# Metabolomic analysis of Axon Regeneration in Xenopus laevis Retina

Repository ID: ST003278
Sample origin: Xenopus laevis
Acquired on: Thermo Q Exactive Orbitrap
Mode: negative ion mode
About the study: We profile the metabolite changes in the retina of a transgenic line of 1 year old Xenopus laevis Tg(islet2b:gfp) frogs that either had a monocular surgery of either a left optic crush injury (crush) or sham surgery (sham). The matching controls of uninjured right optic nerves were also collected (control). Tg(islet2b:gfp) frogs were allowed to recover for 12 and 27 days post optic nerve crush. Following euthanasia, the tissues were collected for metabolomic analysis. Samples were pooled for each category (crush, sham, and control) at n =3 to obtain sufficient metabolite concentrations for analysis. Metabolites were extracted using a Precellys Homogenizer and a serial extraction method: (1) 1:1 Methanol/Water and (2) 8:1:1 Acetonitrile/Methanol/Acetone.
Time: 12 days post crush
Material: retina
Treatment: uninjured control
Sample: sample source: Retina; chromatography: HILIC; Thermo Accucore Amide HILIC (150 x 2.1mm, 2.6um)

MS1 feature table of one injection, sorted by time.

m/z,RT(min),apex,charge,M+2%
128.9585,3.03,5.9e4,-,-
107.9927,3.03,5.9e4,-,-
180.8989,3.03,4.9e4,-,-
135.9700,3.03,4.3e4,-,-
248.9605,3.03,3.4e4,-,-
129.9748,3.03,2.9e4,-,-
105.0181,3.03,2.7e4,-,-
137.0081,3.03,2.6e4,-,-
102.9556,3.03,2.2e4,-,-
316.9481,3.03,1.7e4,-,-
196.9465,3.03,1.4e4,-,-
219.8551,3.03,1.0e4,-,-
264.9345,3.03,9.0e3,-,-
297.1532,3.03,8.3e3,-,-
275.8243,3.03,7.3e3,-,-
384.9358,3.03,6.9e3,-,-
273.8273,3.03,6.8e3,-,-
150.9407,3.03,6.6e3,-,-
408.1792,3.03,6.6e3,-,-
162.8354,3.03,6.0e3,-,-
238.9315,3.03,5.9e3,-,-
237.7954,3.03,4.6e3,-,-
75.0075,3.03,3.9e3,-,-
258.0559,3.03,3.3e3,-,-
179.8410,3.03,3.0e3,-,-
172.0837,3.05,5.8e4,-,-
68.9944,3.05,4.9e4,-,-
172.0807,3.05,1.9e4,-,-
87.7131,3.05,8.9e3,-,-
172.0944,3.05,8.6e3,-,-
309.0666,3.05,4.8e3,-,-
293.1797,3.05,3.8e3,-,-
208.8263,3.05,3.6e3,-,-
189.8917,3.06,5.2e3,-,-
536.0652,3.06,3.9e3,-,-
112.9823,3.08,1.7e4,-,-
87.7112,3.10,6.7e3,-,-
140.9117,3.10,6.6e3,-,-
137.0234,3.10,4.8e3,-,-
191.9311,3.10,4.3e3,-,-
157.0630,3.10,3.2e3,-,-
266.1513,3.10,2.9e3,-,-
199.7993,3.12,3.9e3,-,-
208.0590,3.12,3.6e3,-,-
194.8552,3.13,6.7e3,-,-
789.4038,3.13,5.6e3,-,-
142.8957,3.15,5.2e4,-,-
107.9927,3.15,4.7e4,-,-
105.0182,3.15,4.0e4,-,-
91.0041,3.15,3.6e4,-,-
218.8168,3.15,2.5e4,-,-
91.0051,3.15,1.6e4,-,-
436.0717,3.15,1.3e4,-,-
498.2800,3.15,1.3e4,1,-
130.9557,3.15,1.1e4,-,-
90.9793,3.15,8.4e3,-,-
308.9981,3.15,5.5e3,-,-
239.7933,3.15,5.5e3,-,-
419.0844,3.15,4.6e3,-,-
439.2469,3.15,4.2e3,-,-
312.1722,3.15,4.0e3,-,-
218.9859,3.15,3.9e3,-,-
231.9836,3.15,3.3e3,-,-
98.9479,3.15,3.0e3,-,-
144.9909,3.17,7.5e4,1,-
171.8314,3.17,8.3e3,-,-
302.0284,3.17,7.1e3,-,-
337.0815,3.17,6.7e3,-,-
296.9816,3.17,4.6e3,-,-
169.8344,3.17,4.5e3,-,-
387.0263,3.17,4.1e3,-,-
189.8918,3.17,3.9e3,-,-
130.9289,3.17,3.1e3,-,-
68.9944,3.19,6.2e4,-,-
170.0713,3.19,4.2e3,-,-
112.9721,3.19,3.3e3,-,-
144.9909,3.22,7.1e4,1,-
196.8109,3.22,5.4e4,-,-
186.0014,3.22,4.8e4,-,-
158.8459,3.22,4.7e4,-,-
135.9700,3.22,4.7e4,-,-
259.0501,3.22,3.3e4,-,-
146.9377,3.22,3.0e4,-,-
191.8546,3.22,2.5e4,-,-
166.8325,3.22,2.3e4,-,-
293.0896,3.22,2.1e4,-,-
214.8796,3.22,2.1e4,-,-
197.8025,3.22,2.0e4,-,-
182.9880,3.22,1.9e4,-,-
300.0971,3.22,1.7e4,-,-
300.0315,3.22,1.5e4,-,-
197.8134,3.22,1.4e4,-,-
180.8117,3.22,1.3e4,-,-
252.1088,3.22,1.2e4,-,-
145.0497,3.22,1.0e4,-,-
141.8671,3.22,9.5e3,-,-
157.0593,3.22,9.4e3,-,-
467.7159,3.22,9.0e3,-,-
180.9229,3.22,8.9e3,-,-
258.9160,3.22,8.5e3,-,-
